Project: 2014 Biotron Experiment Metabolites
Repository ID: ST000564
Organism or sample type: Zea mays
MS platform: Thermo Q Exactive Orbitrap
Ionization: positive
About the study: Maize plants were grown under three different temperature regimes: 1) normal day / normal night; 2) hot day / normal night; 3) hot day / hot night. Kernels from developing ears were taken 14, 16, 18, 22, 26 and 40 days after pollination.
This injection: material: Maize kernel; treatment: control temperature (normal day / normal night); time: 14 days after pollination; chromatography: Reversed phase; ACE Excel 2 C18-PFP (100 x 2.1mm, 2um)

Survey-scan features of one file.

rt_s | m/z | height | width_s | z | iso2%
456 | 226.0636 | 1.2e5 | 5 | - | -
456 | 190.0504 | 1.1e5 | 5 | - | -
456 | 792.1309 | 1.1e5 | 4 | - | -
456 | 233.0334 | 1.6e6 | 7 | 2 | -
456 | 237.5720 | 8.5e5 | 7 | 2 | -
456 | 213.5396 | 6.3e5 | 6 | - | -
456 | 217.0589 | 5.6e5 | 6 | - | -
456 | 434.0846 | 2.2e5 | 6 | 1 | -
456 | 449.0870 | 2.0e5 | 7 | 1 | -
456 | 102.0555 | 1.6e5 | 6 | - | -
456 | 349.0932 | 1.4e5 | 3 | - | -
456 | 238.5699 | 1.1e5 | 4 | - | -
456 | 465.0595 | 1.0e5 | 6 | - | -
457 | 204.5340 | 5.4e5 | 7 | - | -
457 | 234.0334 | 2.9e5 | 6 | - | -
458 | 190.0863 | 1.3e5 | 5 | - | -
458 | 89.5073 | 8.5e5 | 3 | - | -
458 | 217.5598 | 1.7e5 | 6 | - | -
458 | 203.5463 | 1.1e5 | 4 | - | -
458 | 349.1836 | 4.6e5 | 4 | 1 | -
458 | 344.2286 | 3.0e5 | 4 | 1 | -
458 | 408.0591 | 2.0e5 | 6 | - | -
458 | 372.2590 | 1.5e5 | 4 | - | -
458 | 253.5224 | 1.3e5 | 7 | - | -
458 | 327.2017 | 1.2e5 | 3 | - | -
459 | 342.1062 | 1.2e5 | 3 | - | -
459 | 320.1242 | 2.8e5 | 8 | 1 | -
459 | 287.5368 | 1.2e5 | 5 | - | -
460 | 287.1367 | 1.6e6 | 4 | - | -
460 | 70.0132 | 4.7e5 | 6 | - | -
460 | 383.0953 | 5.4e5 | 3 | 1 | -
460 | 91.0253 | 1.3e5 | 9 | - | -
460 | 285.5604 | 1.2e5 | 4 | - | -
461 | 241.0604 | 3.4e5 | 4 | 2 | -
461 | 288.1404 | 2.3e5 | 4 | - | -
461 | 303.1107 | 1.8e5 | 4 | 1 | -
461 | 199.0601 | 1.3e5 | 4 | - | -
461 | 102.0554 | 1.0e5 | 9 | - | -
461 | 73.5325 | 1.7e5 | 8 | - | -
461 | 102.0614 | 2.7e5 | 10 | - | -
461 | 178.6492 | 1.7e5 | 4 | 2 | -
461 | 172.1028 | 1.4e5 | 11 | - | -
462 | 89.5073 | 1.1e6 | 4 | - | -
462 | 187.6545 | 2.6e5 | 5 | 2 | -
462 | 323.0738 | 2.4e5 | 3 | 1 | -
462 | 211.0497 | 1.6e5 | 4 | 2 | -
462 | 187.5600 | 1.1e5 | 5 | - | -
463 | 416.1334 | 2.4e5 | 4 | 1 | -
463 | 190.5363 | 3.9e5 | 4 | 2 | -
463 | 209.1227 | 3.9e5 | 4 | 1 | -
464 | 190.0832 | 6.7e5 | 4 | - | -
464 | 235.1445 | 1.3e5 | 3 | - | -
464 | 192.0964 | 1.1e5 | 3 | - | -
464 | 92.5230 | 3.1e5 | 107 | - | -
464 | 200.0528 | 1.9e5 | 8 | 2 | -
464 | 180.0995 | 1.8e5 | 14 | - | -
464 | 192.0661 | 1.7e5 | 3 | - | -
464 | 89.5073 | 1.1e6 | 2 | - | -
464 | 217.0497 | 1.7e5 | 4 | - | -
465 | 165.6416 | 1.4e5 | 4 | - | -
465 | 155.5049 | 1.2e5 | 15 | - | -
465 | 70.0133 | 4.6e5 | 2 | - | -
465 | 91.0282 | 8.1e5 | 5 | - | -
465 | 135.0625 | 1.1e5 | 11 | - | -
466 | 158.1178 | 1.6e5 | 19 | - | -
466 | 204.1022 | 1.1e5 | 5 | - | -
466 | 110.5224 | 9.6e5 | 18 | - | -
467 | 112.0184 | 1.1e6 | 300 | - | -
468 | 89.5073 | 1.2e6 | 4 | - | -
468 | 73.5324 | 2.0e5 | 2 | - | -
468 | 91.0252 | 1.3e5 | 3 | - | -
468 | 220.9348 | 1.2e5 | 11 | - | -
468 | 91.0282 | 8.2e5 | 8 | - | -
468 | 215.1255 | 1.3e5 | 9 | - | -
469 | 393.2090 | 2.5e5 | 4 | 1 | -
469 | 388.2542 | 1.9e5 | 4 | 1 | -
470 | 112.5202 | 9.9e4 | 18 | - | -
470 | 99.0145 | 2.4e5 | 19 | - | -
470 | 376.0790 | 1.6e5 | 4 | 1 | -
470 | 217.0382 | 1.2e5 | 5 | - | -
471 | 209.0521 | 9.1e5 | 4 | 2 | -
471 | 221.5767 | 1.0e5 | 5 | - | -
471 | 360.1057 | 1.5e6 | 4 | 1 | 2
471 | 229.5656 | 1.1e6 | 4 | 2 | -
471 | 355.1500 | 4.7e5 | 4 | 1 | -
471 | 237.5516 | 1.3e5 | 4 | 2 | -
471 | 438.1229 | 3.2e5 | 3 | 2 | -
471 | 73.5324 | 2.2e5 | 5 | - | -
471 | 318.5538 | 1.4e5 | 4 | 2 | -
472 | 130.0653 | 1.7e6 | 4 | 1 | -
472 | 176.0707 | 4.4e5 | 4 | 1 | -
472 | 295.1291 | 2.7e5 | 4 | 1 | -
472 | 261.5762 | 2.0e5 | 5 | 2 | -
472 | 639.2387 | 2.0e5 | 3 | 1 | -
472 | 544.1414 | 1.4e5 | 4 | 1 | -
472 | 277.5511 | 9.7e5 | 4 | 2 | -
472 | 519.1511 | 8.5e5 | 3 | 2 | -
472 | 298.0649 | 6.5e5 | 4 | 2 | -
472 | 282.0894 | 6.2e5 | 5 | 2 | -
472 | 500.1767 | 4.8e5 | 4 | 1 | -
472 | 584.1282 | 2.9e5 | 4 | 1 | -
472 | 299.0647 | 2.3e5 | 5 | 2 | -
472 | 538.1335 | 2.0e5 | 4 | - | -
472 | 113.0362 | 2.0e5 | 13 | - | -
472 | 320.1131 | 1.3e5 | 6 | - | -
472 | 527.1358 | 1.2e5 | 3 | 2 | -
472 | 299.0839 | 1.0e5 | 4 | - | -
472 | 310.5918 | 9.9e4 | 4 | - | -
472 | 102.0557 | 9.8e4 | 14 | - | -
472 | 292.0751 | 1.5e5 | 4 | 2 | -
473 | 201.0758 | 3.2e5 | 5 | - | -
473 | 380.1550 | 1.0e5 | 5 | - | -
474 | 385.1103 | 4.3e5 | 4 | 1 | -
474 | 242.0680 | 2.0e5 | 4 | 2 | -
474 | 70.0132 | 4.5e5 | 2 | - | -
474 | 221.5548 | 2.8e5 | 5 | 2 | -
474 | 504.1442 | 1.9e5 | 3 | 2 | -
474 | 380.1344 | 1.0e5 | 4 | - | -
475 | 492.1471 | 1.0e6 | 4 | 1 | 6
475 | 470.1654 | 4.7e5 | 5 | 1 | -
475 | 487.1933 | 4.3e5 | 4 | 1 | 6
475 | 262.5458 | 1.2e5 | 4 | - | -
475 | 275.5748 | 1.1e5 | 7 | - | -
475 | 254.5597 | 1.7e6 | 4 | 2 | -
475 | 180.1020 | 4.5e5 | 5 | 1 | -
475 | 73.5324 | 2.1e5 | 3 | - | -
475 | 147.0441 | 1.8e5 | 5 | - | -
475 | 225.0758 | 1.3e5 | 4 | - | -
476 | 267.0847 | 1.2e5 | 5 | 2 | -
476 | 287.1365 | 1.1e6 | 4 | 1 | -
476 | 275.0731 | 4.1e5 | 7 | - | -
476 | 230.0574 | 2.2e5 | 4 | 2 | -
476 | 283.0591 | 1.8e5 | 5 | - | -
476 | 339.1080 | 1.3e5 | 5 | - | -
476 | 551.2842 | 1.2e5 | 2 | - | -
476 | 89.5072 | 1.1e6 | 5 | - | -
476 | 70.0132 | 4.6e5 | 2 | - | -
476 | 404.2160 | 9.8e4 | 3 | - | -
477 | 91.0282 | 6.9e5 | 3 | - | -
477 | 432.2801 | 1.7e5 | 4 | - | -
478 | 70.0132 | 4.5e5 | 4 | - | -
478 | 193.5368 | 2.4e5 | 4 | 2 | -
478 | 91.0281 | 7.4e5 | 2 | - | -
478 | 329.0744 | 1.7e5 | 4 | - | -
478 | 437.2362 | 1.7e5 | 5 | 1 | -
478 | 214.0501 | 1.4e5 | 4 | - | -
478 | 376.0997 | 1.3e6 | 6 | 1 | 3
478 | 192.0658 | 4.7e5 | 5 | 1 | -
478 | 307.0923 | 4.7e5 | 4 | - | -
478 | 217.0495 | 3.4e5 | 5 | 2 | -
478 | 113.0362 | 1.5e5 | 8 | - | -
478 | 392.0744 | 1.3e5 | 6 | 1 | -
479 | 89.5072 | 1.2e6 | 2 | - | -
479 | 141.0442 | 1.0e5 | 5 | - | -
479 | 158.0967 | 2.2e5 | 11 | - | -
479 | 295.5864 | 1.4e5 | 4 | 2 | -
479 | 319.1509 | 1.1e5 | 4 | - | -
479 | 194.1752 | 2.9e5 | 6 | - | -
480 | 198.1065 | 1.4e6 | 4 | 1 | -
480 | 73.5324 | 2.6e5 | 3 | - | -
480 | 113.0172 | 1.8e5 | 32 | - | -
480 | 83.5366 | 1.1e5 | 16 | - | -
480 | 166.1438 | 1.1e5 | 5 | - | -
480 | 99.0145 | 1.9e5 | 7 | - | -
480 | 149.1174 | 7.1e5 | 8 | - | -
480 | 102.0069 | 2.7e5 | 7 | - | -
480 | 195.0880 | 1.4e5 | 4 | - | -
481 | 165.0359 | 3.4e5 | 1 | - | -
481 | 73.5324 | 2.0e5 | 2 | - | -
481 | 190.0502 | 3.5e5 | 4 | - | -
481 | 144.0206 | 1.3e5 | 4 | - | -
481 | 130.1593 | 8.6e5 | 16 | 1 | -
481 | 173.5394 | 2.1e5 | 4 | 2 | -
482 | 230.0424 | 1.1e6 | 4 | 1 | -
482 | 172.5202 | 5.9e5 | 4 | 2 | -
482 | 162.0552 | 4.1e5 | 4 | 1 | -
482 | 81.5185 | 4.0e5 | 9 | - | -
482 | 287.0339 | 1.2e5 | 4 | - | -
482 | 247.5474 | 1.2e5 | 3 | - | -
482 | 252.0245 | 1.1e5 | 4 | - | -
482 | 216.1387 | 3.3e5 | 4 | 1 | -
482 | 102.0456 | 2.5e5 | 6 | - | -
482 | 156.5453 | 3.8e5 | 4 | - | -
483 | 89.5073 | 1.2e6 | 3 | - | -
483 | 99.0145 | 2.4e5 | 10 | - | -
484 | 91.0282 | 7.3e5 | 4 | - | -
484 | 83.5176 | 1.4e5 | 23 | - | -
484 | 174.9991 | 1.0e5 | 12 | - | -
484 | 82.5379 | 6.4e5 | 73 | - | -
484 | 72.0817 | 3.9e5 | 221 | - | -
485 | 70.0131 | 4.6e5 | 1 | - | -
485 | 114.5588 | 1.9e5 | 5 | - | -
485 | 220.9348 | 1.2e5 | 14 | - | -
485 | 476.3074 | 1.2e5 | 4 | 1 | -
485 | 130.5336 | 1.1e5 | 1 | - | -
485 | 89.5072 | 1.2e6 | 1 | - | -
485 | 156.0425 | 3.1e5 | 12 | - | -
485 | 481.2628 | 1.3e5 | 4 | 1 | -
486 | 70.0132 | 4.8e5 | 2 | - | -
486 | 112.5202 | 1.1e5 | 13 | - | -
486 | 154.0134 | 1.0e5 | 14 | - | -
486 | 153.0913 | 9.9e4 | 8 | - | -
486 | 130.5093 | 5.7e5 | 151 | - | -
486 | 123.0408 | 2.8e5 | 31 | - | -
486 | 224.5497 | 1.1e5 | 6 | - | -
486 | 102.0613 | 2.8e5 | 5 | - | -
487 | 110.5224 | 1.1e6 | 17 | - | -
487 | 73.5324 | 2.6e5 | 5 | - | -
487 | 245.0627 | 9.6e5 | 4 | 2 | -
487 | 177.0548 | 8.9e5 | 4 | 1 | -
487 | 195.0655 | 4.6e5 | 4 | 1 | -
487 | 391.1007 | 1.9e5 | 4 | 1 | -
487 | 369.1179 | 6.2e5 | 4 | 1 | -
487 | 334.0958 | 1.3e5 | 4 | - | -
487 | 265.5761 | 1.2e5 | 3 | - | -
489 | 284.0600 | 3.0e5 | 5 | 2 | -
489 | 554.1192 | 2.9e5 | 5 | 1 | -
489 | 434.1450 | 1.6e5 | 4 | 1 | -
489 | 469.1584 | 1.5e5 | 4 | - | -
489 | 114.0739 | 1.2e5 | 94 | - | -
489 | 560.1351 | 1.2e5 | 5 | - | -
489 | 283.0593 | 1.5e6 | 4 | 2 | -
489 | 489.1399 | 1.3e6 | 3 | 2 | -
489 | 267.0850 | 1.2e6 | 4 | 2 | -
489 | 295.5866 | 9.4e5 | 4 | 2 | -
489 | 380.1343 | 6.1e5 | 4 | 1 | -
489 | 254.5595 | 5.1e5 | 4 | 2 | -
489 | 961.3053 | 5.0e5 | 3 | 1 | 15
489 | 508.1226 | 3.2e5 | 4 | 1 | -
489 | 609.2271 | 2.4e5 | 4 | 1 | -
489 | 284.0783 | 2.0e5 | 5 | 2 | -
489 | 263.5656 | 1.7e5 | 4 | - | -
489 | 497.1242 | 1.6e5 | 3 | 2 | -
489 | 268.0836 | 1.2e5 | 4 | 2 | -
489 | 481.1509 | 1.2e5 | 3 | 2 | -
489 | 438.6152 | 1.1e5 | 3 | - | -
489 | 723.7185 | 1.1e5 | 2 | 2 | -
489 | 324.0620 | 1.0e5 | 4 | - | -
489 | 317.0496 | 1.0e5 | 5 | - | -
489 | 262.5462 | 2.3e5 | 4 | 2 | -
489 | 303.5483 | 1.1e5 | 5 | - | -
490 | 176.0706 | 3.1e5 | 6 | 1 | -
490 | 111.5413 | 9.6e5 | 245 | - | -
490 | 113.0362 | 2.0e5 | 10 | - | -
490 | 277.0695 | 1.8e5 | 5 | - | -
490 | 303.5729 | 1.4e5 | 4 | 2 | -
490 | 285.0570 | 1.1e5 | 4 | 2 | -
490 | 504.1446 | 4.6e5 | 3 | 2 | -
490 | 354.1182 | 1.6e5 | 4 | - | -
491 | 340.1292 | 2.2e5 | 6 | 1 | -
491 | 518.2073 | 1.7e5 | 5 | 1 | -
491 | 217.0495 | 1.1e5 | 5 | - | -
491 | 290.0783 | 1.4e6 | 5 | 2 | -
491 | 500.1766 | 4.7e5 | 4 | 1 | -
492 | 522.1575 | 1.8e6 | 4 | 1 | 6
492 | 269.5653 | 1.5e6 | 4 | 2 | -
492 | 130.0654 | 1.4e6 | 6 | 1 | -
492 | 517.2020 | 6.9e5 | 4 | - | -
492 | 320.1131 | 3.0e5 | 7 | 1 | -
492 | 261.5763 | 2.5e5 | 5 | 2 | -
492 | 277.5511 | 2.4e5 | 4 | 2 | -
492 | 298.0649 | 2.1e5 | 5 | 2 | -
492 | 196.0606 | 2.5e5 | 4 | - | -
492 | 380.0951 | 2.3e5 | 4 | 1 | -
492 | 399.1266 | 2.0e5 | 4 | - | -
492 | 360.1057 | 9.9e5 | 4 | 1 | -
492 | 209.0520 | 9.0e5 | 5 | 2 | -
492 | 178.0498 | 2.6e5 | 4 | - | -
492 | 423.1173 | 2.4e5 | 4 | 2 | -
492 | 355.1502 | 2.2e5 | 7 | 1 | -
492 | 221.5767 | 2.1e5 | 4 | 2 | -
492 | 237.5515 | 1.8e5 | 5 | 2 | -
493 | 217.0381 | 1.9e5 | 4 | 2 | -
493 | 219.0469 | 1.5e5 | 5 | 2 | -
493 | 73.5324 | 2.5e5 | 8 | - | -
493 | 109.1018 | 1.4e5 | 8 | - | -
493 | 422.0756 | 1.3e5 | 5 | - | -
493 | 127.1120 | 2.0e5 | 8 | - | -
493 | 91.0251 | 1.1e5 | 2 | - | -
494 | 110.5224 | 9.4e5 | 9 | - | -
494 | 91.0282 | 7.2e5 | 7 | - | -
494 | 94.5474 | 3.8e5 | 86 | - | -
494 | 224.0552 | 2.3e5 | 4 | - | -
494 | 242.0659 | 1.2e5 | 4 | - | -
495 | 99.0144 | 1.7e5 | 6 | - | -
495 | 70.0131 | 3.9e5 | 3 | - | -
495 | 147.1686 | 2.4e5 | 63 | - | -
495 | 269.1722 | 1.3e5 | 9 | - | -
496 | 89.5073 | 1.1e6 | 7 | - | -
496 | 207.0651 | 8.2e5 | 4 | 1 | -
496 | 91.0252 | 1.2e5 | 2 | - | -
496 | 219.0177 | 1.1e5 | 5 | - | -
497 | 254.0683 | 6.5e5 | 5 | 2 | -
497 | 233.5546 | 3.9e5 | 5 | 2 | -
497 | 194.5677 | 2.3e5 | 5 | 2 | -
497 | 145.0496 | 1.9e5 | 5 | - | -
497 | 331.1368 | 1.8e5 | 4 | 1 | -
497 | 469.0546 | 1.7e5 | 4 | 1 | -
497 | 215.0810 | 1.3e5 | 4 | - | -
497 | 535.1086 | 1.2e5 | 11 | - | -
497 | 197.5261 | 1.1e5 | 5 | - | -
497 | 102.0131 | 1.1e5 | 13 | - | -
497 | 206.5313 | 1.1e5 | 4 | - | -
497 | 326.1806 | 1.1e5 | 5 | - | -
498 | 166.0500 | 1.1e6 | 4 | 1 | -
498 | 374.1085 | 7.4e5 | 4 | 1 | -
498 | 218.0395 | 6.4e5 | 4 | 2 | -
498 | 391.1355 | 2.7e5 | 4 | 1 | -
498 | 291.0293 | 1.9e5 | 5 | - | -
498 | 393.0816 | 1.6e5 | 3 | 2 | -
498 | 238.5525 | 1.4e5 | 4 | - | -
498 | 425.0847 | 1.3e5 | 4 | - | -
498 | 458.0608 | 1.2e5 | 4 | - | -
498 | 418.0732 | 1.2e5 | 4 | - | -
498 | 399.5925 | 1.1e5 | 2 | - | -
498 | 227.0447 | 1.4e6 | 5 | 2 | -
498 | 247.5577 | 1.0e6 | 5 | 2 | -
498 | 254.5599 | 8.9e5 | 5 | 2 | -
498 | 441.1111 | 3.3e5 | 4 | 2 | -
498 | 263.5653 | 1.3e5 | 4 | 2 | -
499 | 487.1935 | 1.1e6 | 5 | 1 | -
499 | 489.1400 | 2.2e5 | 3 | 2 | -
499 | 219.0560 | 2.2e5 | 5 | - | -
499 | 246.5715 | 1.3e5 | 4 | - | -
499 | 554.1192 | 1.2e5 | 6 | 1 | -
499 | 609.2269 | 1.2e5 | 4 | - | -
499 | 262.5460 | 2.7e5 | 6 | 2 | -
499 | 508.1225 | 1.5e5 | 4 | - | -
500 | 99.0144 | 1.6e5 | 3 | - | -
501 | 73.5324 | 2.9e5 | 3 | - | -
501 | 188.1283 | 1.7e5 | 5 | - | -
502 | 103.0507 | 2.8e5 | 253 | - | -
502 | 170.1178 | 2.0e5 | 5 | - | -
502 | 129.1389 | 1.9e5 | 57 | - | -
503 | 201.0759 | 1.8e5 | 4 | - | -
503 | 91.0252 | 1.2e5 | 5 | - | -
503 | 282.0810 | 1.2e5 | 4 | 2 | -
503 | 199.0601 | 8.9e5 | 4 | - | -
503 | 244.1183 | 6.0e5 | 4 | 1 | -
503 | 73.5324 | 2.6e5 | 3 | - | -
503 | 102.0561 | 1.3e5 | 16 | - | -
504 | 89.5072 | 1.2e6 | 4 | - | -
504 | 221.0423 | 6.2e5 | 4 | 1 | -
504 | 94.5462 | 5.6e5 | 102 | - | -
504 | 70.0132 | 4.1e5 | 3 | - | -
504 | 89.1081 | 1.9e5 | 96 | - | -
504 | 334.1395 | 1.3e5 | 4 | - | -
505 | 99.0144 | 1.6e5 | 2 | - | -
505 | 200.0635 | 1.0e5 | 4 | - | -
505 | 83.5176 | 1.6e5 | 16 | - | -
506 | 95.0446 | 7.7e5 | 93 | - | -
506 | 91.0282 | 6.8e5 | 8 | - | -
506 | 123.0408 | 2.9e5 | 48 | 1 | -
506 | 73.5871 | 1.3e5 | 44 | - | -
506 | 110.5224 | 1.1e6 | 11 | - | -
507 | 89.5073 | 1.3e6 | 2 | - | -
507 | 83.5176 | 1.7e5 | 2 | - | -
507 | 91.0281 | 7.0e5 | 4 | - | -
507 | 174.9991 | 1.4e5 | 10 | - | -
508 | 82.0229 | 4.3e5 | 60 | - | -
508 | 70.0132 | 3.8e5 | 1 | - | -
508 | 151.0355 | 6.2e5 | 82 | - | -
509 | 70.0131 | 4.1e5 | 2 | - | -
509 | 73.5324 | 2.8e5 | 6 | - | -
511 | 89.5072 | 1.2e6 | 3 | - | -
511 | 91.0281 | 7.5e5 | 2 | - | -
511 | 210.0893 | 1.1e5 | 7 | - | -
512 | 194.1153 | 1.2e6 | 14 | 1 | -
512 | 83.5176 | 1.4e5 | 2 | - | -
512 | 273.1673 | 1.3e5 | 7 | - | -
512 | 152.9471 | 1.2e5 | 14 | - | -
512 | 91.0251 | 1.2e5 | 2 | - | -
512 | 155.1069 | 1.5e5 | 15 | - | -
512 | 146.5705 | 1.0e5 | 14 | - | -
513 | 304.1293 | 2.0e5 | 4 | - | -
513 | 185.0360 | 1.0e5 | 4 | - | -
513 | 165.5419 | 4.9e5 | 4 | 2 | -
513 | 219.0262 | 1.5e5 | 4 | - | -
513 | 158.5333 | 1.3e5 | 4 | - | -
513 | 149.0491 | 1.3e5 | 4 | - | -
513 | 149.5468 | 1.2e5 | 5 | - | -
513 | 164.5227 | 1.1e6 | 4 | 2 | -
513 | 217.1914 | 2.4e5 | 12 | - | -
513 | 211.0392 | 1.8e5 | 3 | 2 | -
513 | 212.1257 | 1.2e5 | 7 | - | -
514 | 174.0554 | 1.7e6 | 4 | 1 | -
514 | 146.0602 | 1.7e6 | 4 | 1 | -
514 | 148.5478 | 9.0e5 | 4 | - | -
514 | 231.5523 | 7.0e5 | 3 | 2 | -
514 | 214.0475 | 6.1e5 | 4 | 1 | -
514 | 271.0388 | 3.5e5 | 4 | 1 | -
514 | 136.0230 | 2.6e5 | 3 | - | -
514 | 236.0294 | 2.6e5 | 4 | 1 | -
514 | 312.0651 | 1.6e5 | 5 | - | -
514 | 254.0405 | 1.4e5 | 4 | - | -
514 | 287.0113 | 1.3e5 | 5 | - | -
514 | 169.0610 | 1.2e5 | 4 | - | -
514 | 145.0292 | 9.8e4 | 4 | - | -
514 | 226.5470 | 1.1e5 | 4 | - | -
514 | 149.0498 | 1.1e5 | 3 | - | -
